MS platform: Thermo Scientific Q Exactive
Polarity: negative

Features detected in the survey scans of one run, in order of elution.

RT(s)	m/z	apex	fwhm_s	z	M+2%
209	256.978	2.2e5	18	-	-
210	219.176	4.1e5	43	-	-
214	106.041	2.9e5	2	-	-
221	281.249	1.3e6	13	1	-
221	279.233	1.1e6	10	1	-
222	372.304	2.9e5	20	-	-
222	366.250	2.4e5	20	-	-
223	319.241	3.3e5	11	1	35
223	291.210	2.6e5	11	-	-
223	367.244	3.5e5	21	1	-
223	248.080	6.3e5	9	2	-
223	269.249	4.0e5	10	1	-
223	396.349	3.9e5	19	-	-
223	279.615	2.8e5	10	-	-
224	144.046	1.2e6	22	-	-
224	311.169	9.0e5	23	-	-
224	325.185	8.1e5	22	1	-
224	253.218	7.6e5	11	1	-
224	393.278	7.6e5	18	1	-
224	339.200	5.5e5	21	1	-
224	265.148	3.9e5	22	-	-
225	365.247	1.0e6	22	-	-
225	241.218	6.1e5	10	-	-
225	297.153	5.0e5	22	-	-
225	395.275	2.3e5	18	1	-
226	98.949	7.8e5	17	-	-
226	100.946	2.5e5	8	-	-
226	135.045	6.1e5	25	1	-
227	126.905	3.1e5	27	-	-
227	118.001	2.3e5	50	-	-
228	106.041	2.6e5	2	-	-
228	227.202	1.0e6	11	-	-
228	255.197	4.7e5	11	1	-
228	116.929	2.1e5	38	-	-
228	208.986	2.1e5	22	-	-
230	273.098	4.8e5	21	-	-
231	199.171	9.4e5	8	1	-
231	275.114	3.0e5	17	-	-
232	293.176	8.9e5	9	1	-
232	229.145	5.5e5	12	-	-
232	223.997	4.5e5	11	-	-
232	329.153	3.4e5	8	-	-
232	106.041	3.0e5	2	-	-
232	297.244	2.3e5	12	-	-
232	185.155	2.2e5	9	-	-
233	245.067	2.9e5	15	-	-
233	215.056	3.7e5	12	-	-
233	277.130	3.3e5	15	-	-
235	289.130	9.4e5	8	1	-
235	269.213	4.6e5	9	1	-
235	244.138	2.1e5	7	-	-
235	171.139	8.1e5	7	1	-
235	116.004	3.5e5	54	-	-
235	171.030	2.5e5	10	-	-
235	325.106	2.5e5	14	-	-
235	172.041	2.3e5	14	-	-
235	253.085	3.2e5	15	-	-
236	217.108	4.1e5	11	-	-
237	243.160	3.7e5	8	-	-
237	224.008	2.2e5	54	-	-
237	273.135	1.8e6	8	1	-
237	248.998	1.5e6	10	-	-
237	148.041	4.9e5	18	-	-
237	177.041	3.5e5	8	-	-
237	299.078	3.4e5	8	-	-
237	422.163	3.4e5	5	1	-
237	299.114	3.1e5	12	-	-
237	309.111	3.1e5	8	-	-
237	299.259	3.0e5	7	1	-
237	311.127	2.9e5	9	-	-
237	241.181	2.6e5	7	-	-
237	243.088	3.4e5	14	-	-
237	217.072	2.1e5	23	-	-
238	287.114	4.2e5	11	-	-
238	169.051	2.9e5	12	-	-
238	189.004	1.7e6	9	1	-
238	275.150	2.1e5	8	-	-
238	227.166	1.2e6	5	1	-
238	117.019	1.1e6	11	-	-
238	253.145	5.2e5	5	-	-
238	271.228	2.7e5	5	-	-
238	271.083	2.0e5	14	-	-
239	149.061	2.7e5	5	-	-
239	163.077	3.9e5	5	-	-
239	179.035	2.8e5	8	-	-
239	249.126	2.8e5	5	-	-
239	143.108	1.7e6	5	1	-
239	161.009	7.5e5	7	-	-
239	241.108	4.8e5	9	-	-
239	315.146	3.4e5	11	-	-
239	283.192	2.8e5	11	-	-
239	287.187	2.5e5	5	-	-
239	313.239	2.2e5	5	-	-
239	159.030	2.1e5	21	-	-
239	327.146	2.1e5	7	-	-
240	299.187	1.3e6	5	1	-
240	202.091	1.3e6	4	-	-
240	255.088	1.1e6	9	1	-
240	167.035	5.7e5	14	-	-
240	259.082	5.0e5	14	-	-
240	241.031	4.1e5	6	-	-
240	185.046	3.6e5	11	-	-
240	269.176	3.4e5	5	-	-
240	313.203	3.3e5	5	-	-
240	313.166	3.3e5	6	-	-
240	229.072	3.2e5	14	-	-
240	183.066	3.0e5	20	-	-
240	159.103	2.8e5	5	-	-
240	343.177	2.8e5	6	-	-
240	297.099	2.4e5	8	-	-
240	271.192	2.4e5	5	-	-
240	238.068	2.3e5	4	-	-
240	295.096	2.2e5	6	-	-
240	269.140	2.1e5	6	-	-
240	333.092	2.0e5	5	-	-
240	241.073	1.8e6	4	1	-
240	259.119	1.5e6	7	1	-
240	241.145	1.5e6	4	1	-
240	265.075	9.3e5	5	1	-
240	271.119	6.4e5	7	1	-
240	512.269	6.4e5	5	1	-
240	255.160	6.1e5	4	1	-
240	283.155	5.2e5	5	1	-
240	227.093	4.9e5	8	-	-
240	241.012	4.3e5	6	-	-
240	239.129	4.2e5	5	-	-
240	335.163	4.2e5	4	1	25
240	299.150	4.1e5	6	-	-
240	185.082	4.0e5	18	-	-
240	123.045	3.9e5	11	-	-
240	197.082	3.8e5	6	-	-
240	269.103	3.7e5	8	-	-
240	359.172	3.6e5	6	-	-
240	555.273	3.5e5	4	1	-
240	189.041	3.5e5	12	-	-
240	285.135	3.3e5	7	-	-
240	211.134	3.2e5	5	-	-
240	285.171	3.1e5	6	-	-
240	239.093	3.0e5	9	-	-
240	283.119	2.9e5	9	-	-
240	297.171	2.7e5	5	-	-
240	369.301	2.7e5	5	-	-
240	313.131	2.7e5	7	-	-
240	285.098	2.5e5	10	-	-
240	297.135	2.3e5	9	-	-
240	229.181	2.3e5	4	-	-
240	303.109	2.0e5	13	-	-
240	229.108	9.7e5	16	1	-
240	257.140	6.4e5	7	1	-
240	145.087	5.0e5	7	-	-
240	113.061	4.6e5	6	-	-
240	301.130	4.1e5	8	-	-
240	255.124	3.2e5	7	-	-
240	271.155	3.1e5	9	-	-
240	315.182	2.4e5	12	-	-
240	341.197	2.3e5	5	-	-
240	317.125	2.3e5	9	-	-
240	329.161	2.2e5	8	-	-
240	141.056	2.1e5	15	-	-
241	129.092	1.4e6	5	1	-
241	507.273	1.1e6	5	1	-
241	257.103	1.1e6	6	1	-
241	243.124	9.0e5	5	1	-
241	245.103	4.2e5	37	-	-
241	201.041	2.8e5	9	-	-
241	277.122	2.4e5	6	-	-
241	357.156	2.2e5	7	-	-
241	335.127	2.0e5	5	-	-
241	157.051	1.0e6	10	1	-
241	199.134	6.5e5	5	-	-
241	233.103	5.8e5	14	-	-
241	187.098	5.1e5	15	-	-
241	187.061	4.1e5	16	-	-
241	227.129	3.8e5	6	-	-
241	762.509	3.0e5	7	1	-
241	201.113	2.5e5	12	-	-
241	203.056	2.1e5	25	-	-
241	95.025	1.9e6	4	1	-
241	231.088	6.5e5	19	-	-
241	136.077	2.7e5	5	-	-
241	203.093	2.5e5	17	-	-
242	134.895	1.1e6	16	-	-
242	185.118	3.8e5	13	-	-
242	136.892	3.8e5	13	-	-
242	333.111	3.2e5	6	-	-
242	864.532	2.3e5	7	1	-
242	199.061	2.1e5	19	-	-
242	840.532	9.7e5	7	1	35
242	840.577	7.2e5	5	1	14
242	818.530	6.3e5	7	-	-
242	334.252	5.3e5	5	-	-
242	864.577	4.4e5	5	1	-
242	844.567	4.0e5	8	-	-
242	816.576	2.9e5	6	-	-
243	145.014	3.1e5	14	-	-
243	353.988	2.3e5	10	-	-
243	489.491	2.2e5	8	-	-
244	313.100	3.8e5	6	-	-
244	819.532	2.6e5	7	-	-
244	845.569	2.1e5	8	-	-
244	426.186	4.3e5	8	1	31
245	181.062	2.6e5	14	-	-
245	816.533	1.6e6	7	1	-
245	792.533	9.2e5	6	1	40
247	587.126	2.1e5	32	-	-
247	532.127	3.7e5	32	-	-
247	159.066	3.6e5	6	-	-
249	159.067	3.8e5	5	-	-
249	976.273	3.3e5	10	1	-
249	531.124	1.3e6	33	-	-
249	533.121	1.2e6	33	1	-
249	849.319	7.6e5	9	1	38
249	405.907	5.4e5	11	1	-
249	586.125	5.2e5	32	-	-
250	478.121	1.1e6	30	1	70
250	406.429	5.4e5	7	1	-
250	378.132	3.9e5	12	-	-
250	405.899	3.3e5	6	-	-
250	588.122	2.5e5	32	1	-
250	121.041	2.5e5	13	-	-
250	885.295	3.8e5	7	1	79
250	974.275	2.3e5	11	1	-
250	98.967	1.9e6	29	-	-
250	71.014	1.3e6	29	-	-
250	218.104	3.8e5	31	-	-
251	405.913	4.2e5	6	-	-
251	584.127	3.7e5	32	-	-
251	406.422	3.6e5	9	-	-
251	535.118	3.9e5	34	-	-
252	106.041	4.5e5	2	-	-
253	159.066	2.2e5	12	-	-
253	116.973	3.9e5	91	-	-
255	406.434	3.2e5	4	-	-
258	106.041	4.1e5	2	-	-
262	405.900	2.1e5	4	-	-
265	106.041	2.9e5	2	-	-
265	405.912	2.3e5	6	-	-
267	405.906	2.6e5	2	1	-
270	332.059	2.2e5	29	-	-
273	146.025	3.2e5	55	-	-
275	106.041	4.2e5	1	-	-
279	106.041	4.4e5	1	-	-
286	330.919	2.6e5	97	-	-
301	252.942	2.1e5	121	-	-
307	106.041	5.3e5	2	-	-
312	171.103	9.2e5	22	-	-
316	106.041	3.8e5	1	-	-
329	587.995	2.1e5	11	-	-
330	199.098	3.0e5	46	-	-
345	106.041	3.1e5	2	-	-
350	98.949	3.7e5	72	-	-
356	514.285	3.4e5	46	-	-
367	106.041	3.2e5	3	-	-
367	783.672	3.3e5	80	-	-
369	800.674	2.7e5	7	-	-
372	838.505	2.2e5	7	-	-
373	425.657	2.4e5	11	-	-
373	481.323	3.7e5	58	-	-
373	802.006	2.8e5	23	-	-
379	204.043	8.8e5	74	1	-
380	837.341	4.7e5	81	1	-
381	206.040	3.0e5	62	-	-
382	783.007	3.7e5	43	-	-
382	553.991	2.9e5	6	-	-
385	482.655	2.7e5	52	-	-
386	587.330	2.5e5	11	-	-
386	483.320	2.0e5	10	-	-
388	479.326	2.6e5	21	-	-
388	642.996	2.5e5	27	-	-
389	782.340	2.8e5	19	-	-
390	551.328	3.8e5	61	-	-
390	837.507	2.1e5	8	-	-
392	837.008	3.3e5	26	-	-
396	804.003	2.0e5	16	-	-
397	836.010	5.3e5	38	-	-
398	641.665	2.9e5	45	-	-
398	836.675	4.7e5	70	-	-
398	642.330	2.9e5	7	-	-
404	765.338	3.2e5	2	-	-
404	767.336	3.0e5	4	-	-
404	447.319	3.0e5	48	-	-
404	496.328	2.5e5	71	-	-
405	658.667	2.9e5	48	-	-
406	70.965	2.1e5	27	-	-
406	428.985	4.2e5	83	-	-
407	785.004	4.0e5	73	-	-
407	784.338	3.6e5	26	-	-
410	587.995	2.4e5	41	-	-
410	552.660	4.8e5	70	-	-
410	695.999	5.5e5	89	-	-
410	479.992	3.3e5	56	-	-
411	462.324	3.5e5	35	-	-
411	241.031	2.5e5	13	-	-
411	657.335	2.1e5	4	-	-
412	296.617	3.0e5	3	-	-
412	582.378	3.0e5	3	-	-
412	488.248	2.6e5	3	-	-
412	410.201	2.3e5	4	-	-
412	556.318	1.9e6	4	1	28
412	476.279	8.9e5	4	1	-
412	478.295	6.7e5	4	1	-
412	528.309	4.7e5	4	1	-
412	208.986	3.9e5	5	-	-
412	544.318	3.7e5	4	-	-
412	508.341	3.1e5	4	-	-
413	599.320	1.7e6	5	1	-
413	619.290	1.6e6	5	-	-
413	514.285	1.1e6	4	1	21
413	524.299	7.1e5	5	1	49
413	504.310	2.8e5	4	-	-
413	570.993	2.6e5	27	-	-
413	528.286	2.2e5	5	-	-
413	605.323	2.0e5	5	-	-
413	496.269	3.6e5	5	1	-
413	134.895	2.1e5	6	-	-
413	568.268	2.6e5	5	-	-
414	620.293	5.7e5	5	-	-
414	319.177	2.3e5	3	-	-
414	192.067	5.4e5	5	-	-
414	515.327	4.5e5	42	-	-
414	97.066	3.4e5	25	-	-
414	571.289	3.3e5	5	1	-
414	305.161	2.9e5	5	-	-
414	229.108	2.4e5	6	-	-
414	462.287	2.4e5	4	-	-
414	551.994	4.8e5	16	-	-
414	231.078	3.5e5	5	-	-
414	569.995	2.3e5	16	-	-
414	517.990	8.5e5	101	-	-
414	550.663	3.9e5	10	-	-
414	604.997	2.5e5	24	-	-
414	70.965	2.5e5	9	-	-
414	606.993	2.3e5	13	-	-
414	623.330	2.2e5	9	-	-
414	72.963	2.1e5	11	-	-
415	409.321	3.2e5	68	-	-
415	541.496	2.3e5	27	-	-
415	543.493	3.7e5	18	-	-
415	299.223	2.3e5	5	-	-
415	490.490	9.6e5	90	-	-
415	514.994	3.5e5	32	-	-
415	545.490	2.2e5	12	-	-
415	786.335	2.2e5	18	-	-
416	463.988	1.2e6	112	-	-
416	499.657	9.6e5	89	-	-
416	695.333	6.8e5	92	-	-
416	519.987	3.6e5	21	-	-
416	622.998	2.0e5	17	-	-
416	445.988	5.9e5	71	-	-
416	380.489	4.1e5	57	-	-
416	443.325	2.6e5	7	-	-
416	676.335	2.0e5	3	-	-
416	408.988	9.8e5	106	-	-
416	408.655	2.6e5	24	-	-
416	386.480	2.2e5	29	-	-
417	106.923	1.8e6	95	-	-
417	146.967	5.9e5	91	-	-
417	178.051	5.1e5	7	-	-
417	304.979	3.6e5	22	-	-
417	277.478	3.2e5	83	-	-
417	464.321	3.1e5	11	-	-
417	359.979	2.9e5	16	-	-
417	72.963	2.5e5	4	-	-
417	625.994	2.3e5	10	-	-
417	246.982	1.7e6	97	-	-
417	331.480	1.5e6	99	-	-
417	327.486	1.2e6	101	-	-
417	127.944	1.2e6	79	-	-
417	91.967	1.1e6	93	-	-
417	384.484	9.7e5	91	-	-
417	489.491	8.7e5	110	-	-
417	516.658	6.1e5	44	-	-
417	694.668	6.0e5	76	-	-
417	275.481	5.6e5	53	-	-
417	500.988	5.1e5	69	-	-
417	553.325	4.8e5	58	-	-
417	385.482	4.6e5	89	-	-
417	406.991	3.8e5	27	-	-
417	405.993	3.2e5	76	-	-
417	697.331	3.1e5	18	-	-
417	412.982	2.8e5	50	-	-
417	588.661	2.7e5	12	-	-
417	658.001	2.5e5	12	-	-
417	660.663	2.2e5	11	-	-
417	461.658	2.2e5	20	-	-
417	840.670	2.1e5	9	-	-
417	464.987	1.6e6	90	1	-
417	357.982	1.5e6	95	-	-
417	407.990	1.4e6	90	-	-
417	299.986	1.4e6	84	-	-
417	515.993	1.1e6	92	1	-
417	358.980	1.0e6	94	-	-
417	427.654	6.8e5	72	-	-
417	332.479	6.5e5	69	-	-
417	110.917	6.4e5	89	-	-
417	252.974	6.4e5	79	-	-
417	434.491	5.4e5	80	-	-
417	496.994	5.4e5	11	-	-
417	487.494	4.4e5	63	-	-
417	517.324	4.4e5	71	-	-
